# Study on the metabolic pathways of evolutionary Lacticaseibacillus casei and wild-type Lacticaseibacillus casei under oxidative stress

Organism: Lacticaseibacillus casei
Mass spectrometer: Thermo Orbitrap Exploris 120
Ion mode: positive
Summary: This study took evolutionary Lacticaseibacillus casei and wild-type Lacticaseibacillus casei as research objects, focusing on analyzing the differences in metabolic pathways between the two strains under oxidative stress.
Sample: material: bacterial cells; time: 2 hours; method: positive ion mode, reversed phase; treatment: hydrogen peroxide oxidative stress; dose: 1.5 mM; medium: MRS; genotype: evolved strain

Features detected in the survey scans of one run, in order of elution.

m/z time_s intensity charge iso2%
139.9632 1 1.1e7 - -
90.0053 1 5.1e6 - -
318.8864 1 2.5e6 - -
328.9153 1 1.4e7 1 7
110.5218 1 1.4e7 - -
99.0138 1 1.4e7 - -
180.9898 1 1.4e7 1 10
112.0179 1 1.4e7 - -
100.5099 1 1.1e7 - -
138.4799 1 1.1e7 - -
186.9809 1 9.8e6 - -
109.0223 1 9.3e6 1 -
87.0041 1 8.6e6 - -
126.9720 1 7.5e6 - -
90.0066 1 7.0e6 - -
285.8934 1 6.3e6 - -
118.5276 1 6.0e6 - -
305.8994 1 5.1e6 - -
97.9687 1 5.1e6 - -
149.9880 1 5.0e6 - -
144.9821 1 4.9e6 - -
142.9589 1 4.8e6 1 -
140.9617 1 4.7e6 - -
195.9934 1 4.7e6 - -
181.9883 1 4.6e6 - -
98.0136 1 4.5e6 - -
111.5218 1 3.6e6 - -
111.9683 1 3.6e6 - -
140.9957 1 3.4e6 - -
131.9741 1 3.2e6 - -
116.5241 1 3.1e6 1 -
246.8622 1 3.1e6 - -
109.5215 1 2.9e6 - -
167.9984 1 2.9e6 - -
91.0058 1 2.8e6 - -
304.8915 1 2.6e6 - -
286.8916 1 2.5e6 - -
146.9803 1 2.4e6 - -
223.9883 1 2.3e6 - -
77.0011 1 2.2e6 - -
113.0167 1 2.2e6 - -
200.0004 1 2.2e6 - -
105.0162 1 2.2e6 - -
96.0109 1 2.2e6 - -
101.5087 1 2.2e6 - -
99.0123 1 2.1e6 - -
100.0139 1 2.1e6 - -
99.0104 1 2.1e6 - -
100.9322 1 2.1e6 - -
200.9957 1 2.0e6 - -
326.9200 1 2.0e6 - -
210.4674 1 2.0e6 2 -
276.8966 1 1.9e6 - -
89.0083 2 1.3e7 - -
92.5034 2 2.3e6 - -
91.5046 3 5.4e6 - -
109.0223 3 2.0e6 - -
111.0202 4 9.9e6 - -
91.5046 5 3.9e6 - -
97.5144 5 2.3e6 1 -
91.5046 6 3.5e6 - -
88.5091 7 5.8e6 - -
88.5091 9 5.6e6 - -
100.5099 9 2.7e6 - -
97.5144 9 2.0e6 - -
113.9637 10 7.5e6 - -
91.5046 10 3.8e6 - -
76.0393 11 2.2e6 - -
77.9988 11 4.8e6 - -
111.0202 11 9.2e6 - -
100.5099 12 2.7e6 - -
111.0202 12 8.1e6 - -
118.0862 12 6.5e6 - -
77.9988 12 4.5e6 - -
88.5091 12 5.1e6 - -
111.0202 14 8.6e6 - -
76.0394 16 2.0e6 - -
113.9637 17 6.4e6 - -
112.0179 17 3.8e6 - -
76.0394 17 2.1e6 - -
91.5047 17 3.9e6 - -
100.5099 17 2.9e6 - -
77.9988 18 3.9e6 - -
88.5091 19 5.2e6 1 -
100.5100 19 2.6e6 - -
76.0394 19 2.0e6 - -
88.0757 20 4.4e6 - -
100.5099 21 2.1e6 - -
852.2981 23 5.7e6 1 6
690.2454 23 2.6e6 1 5
852.7998 23 2.2e6 2 -
113.9637 25 4.1e6 - -
111.0202 27 7.0e6 - -
100.5099 27 2.2e6 - -
118.0863 28 7.3e6 - -
111.0202 28 7.0e6 - -
113.9637 28 5.4e6 - -
77.9988 28 3.7e6 - -
174.1362 28 3.3e6 2 -
141.9586 29 1.2e7 - -
